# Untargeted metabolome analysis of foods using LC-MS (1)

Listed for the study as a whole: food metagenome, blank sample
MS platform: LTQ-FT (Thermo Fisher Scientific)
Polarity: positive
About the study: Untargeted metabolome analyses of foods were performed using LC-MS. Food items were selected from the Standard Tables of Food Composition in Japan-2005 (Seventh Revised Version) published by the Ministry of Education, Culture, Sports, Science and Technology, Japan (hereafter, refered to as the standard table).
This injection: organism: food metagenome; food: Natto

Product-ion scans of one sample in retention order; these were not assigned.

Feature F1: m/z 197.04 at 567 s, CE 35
84.0779	9
110.0331	8
138.0171	33
147.0335	7
148.9529	9
153.1362	13
155.0415	7
156.0738	26
169.1500	18
179.0576	28
180.0856	22
182.0061	30
182.8510	14
187.8496	100

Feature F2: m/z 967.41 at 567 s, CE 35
291.7260	10
475.2987	14
525.6049	10
561.8715	24
684.9753	6
792.9327	73
930.2328	11
934.2610	27
936.3393	100
937.2703	15
951.5825	76

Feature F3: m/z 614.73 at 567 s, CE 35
499.4069	23
543.3142	13
568.1088	100
568.9264	53
583.6594	13
585.7184	23
587.7130	11
591.4202	42
592.1995	17
596.3649	30
597.3058	25
598.7975	25
605.5432	20
606.3941	10

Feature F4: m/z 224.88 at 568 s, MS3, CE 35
182.9480	12
184.0037	100
201.9313	29

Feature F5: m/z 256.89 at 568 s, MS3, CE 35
198.9959	8
201.9685	12
206.5805	11
221.1241	11
221.8749	11
233.6361	42
235.0321	31
235.9139	9
239.0308	17
239.8953	20
241.6403	9
244.5643	8
247.9663	100
248.6852	58

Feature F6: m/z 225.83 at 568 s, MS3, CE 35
184.9611	100
202.8477	25

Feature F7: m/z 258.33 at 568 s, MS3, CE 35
83.9804	14
128.9712	16
148.0400	13
184.6055	10
193.3945	11
195.2365	10
222.1409	21
231.6677	20
236.1920	21
240.3363	77
241.1577	22
249.1613	72
249.7668	100
253.5079	8

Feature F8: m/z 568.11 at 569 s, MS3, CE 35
450.7203	9
452.0646	29
452.9189	37
453.9968	100
455.1060	69
494.8439	21
505.0756	9
506.3248	9
522.2440	100
540.4063	26
541.4276	8
545.2742	8
551.2894	22
558.4616	29

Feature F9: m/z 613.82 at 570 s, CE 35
468.3289	19
566.8856	100
567.8962	87
578.6100	13
581.3535	14
584.6703	16
585.5347	24
590.3306	52
591.1479	37
595.4095	30
596.3776	30
597.9332	51
599.1154	24
605.4233	17

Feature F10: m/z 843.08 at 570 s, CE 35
505.4288	20
599.3616	43
633.3995	18
659.5198	18
730.5610	12
770.3687	37
785.9371	17
796.2905	75
798.4804	57
799.8052	27
807.3943	19
819.7347	100
821.5208	63
826.2427	29

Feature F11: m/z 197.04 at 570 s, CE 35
109.9768	10
129.0811	8
130.1490	21
138.0472	15
151.0490	13
152.0930	23
165.0534	8
168.1416	14
169.1081	36
178.1403	13
179.0794	29
182.1276	58
187.8388	100
188.9210	41

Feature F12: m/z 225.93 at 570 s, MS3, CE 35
184.8691	100
202.9964	22

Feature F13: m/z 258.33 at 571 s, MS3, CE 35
83.9643	6
128.9604	15
130.0411	7
193.7942	10
201.0741	12
212.4642	5
213.4325	5
217.7210	8
223.1839	7
227.2379	8
235.6572	17
240.4570	30
241.2457	26
249.3850	100

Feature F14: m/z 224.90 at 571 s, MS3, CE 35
183.0337	8
183.9623	100
201.7836	24

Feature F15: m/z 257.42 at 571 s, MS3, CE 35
68.1092	4
199.5468	9
202.0405	17
211.8003	17
213.9308	14
215.0203	5
221.6057	18
222.2063	7
227.9010	14
234.3248	11
235.2563	21
243.3013	37
248.0333	100
248.9453	40

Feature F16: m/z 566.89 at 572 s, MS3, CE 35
451.0086	12
451.8486	12
452.9129	100
453.9860	8
468.4823	10
469.6632	6
470.7300	17
496.0650	5
521.0844	10
539.2236	5
549.3109	5

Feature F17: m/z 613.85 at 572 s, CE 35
468.3000	17
499.3535	14
543.5312	18
566.9728	66
568.0713	100
582.7320	13
584.7328	19
585.3611	18
590.8192	40
595.4029	26
596.3042	28
597.1788	17
597.8558	18
605.5056	15

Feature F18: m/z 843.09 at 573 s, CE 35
491.9155	23
509.4585	28
622.8198	78
656.0903	35
696.3926	61
741.8875	35
773.5711	30
789.9138	22
792.0045	87
796.7810	35
797.5087	55
818.6048	100
825.4483	69
826.9907	64

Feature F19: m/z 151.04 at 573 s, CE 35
109.8363	100
127.8170	8

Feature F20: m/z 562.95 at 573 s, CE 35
434.3302	25
510.3224	20
516.2956	100
539.5046	82
540.2732	45
541.9848	22
544.4357	82
545.3942	66
546.4529	27
547.3773	69
548.6448	27
552.0800	32
553.6564	49
554.3810	23

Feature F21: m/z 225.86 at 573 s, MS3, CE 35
184.9742	100
202.8017	24

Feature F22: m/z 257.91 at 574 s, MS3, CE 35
129.0260	8
216.3314	11
222.1910	27
222.8022	14
225.9519	16
229.4206	9
235.0938	31
237.4933	13
240.3403	75
243.6015	13
246.0138	12
249.1197	100
249.7343	22
251.5081	24

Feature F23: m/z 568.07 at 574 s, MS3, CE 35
421.5484	23
451.9318	61
453.0097	57
453.9346	100
469.8330	18
470.9448	39
471.6565	54
520.3832	10
521.4903	39
522.3475	20
536.8713	28
538.3826	16
540.1097	16
544.6118	21

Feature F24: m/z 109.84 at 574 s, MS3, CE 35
65.9268	100
68.6557	5
81.7864	35

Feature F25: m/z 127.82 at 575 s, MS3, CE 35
109.9949	100

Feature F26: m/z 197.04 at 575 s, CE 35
120.0159	10
129.0750	21
131.0490	10
138.1008	12
150.9316	45
158.0206	9
168.9437	25
170.1828	37
174.0651	11
175.2181	100
176.8477	10
179.8890	36
182.2092	65
185.8288	37

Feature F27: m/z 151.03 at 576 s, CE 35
109.8613	100
127.8666	7

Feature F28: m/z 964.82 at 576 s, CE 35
657.5346	22
726.4852	20
826.5728	7
837.7850	17
872.0457	5
874.2023	13
933.4959	48
949.1968	100

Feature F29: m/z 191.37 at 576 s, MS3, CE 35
147.0078	15
184.5750	100

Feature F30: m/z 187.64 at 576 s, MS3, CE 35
83.7094	15
152.3401	53
155.2323	8
156.0855	25
174.0024	63
178.7391	87
179.3605	100
181.6240	78
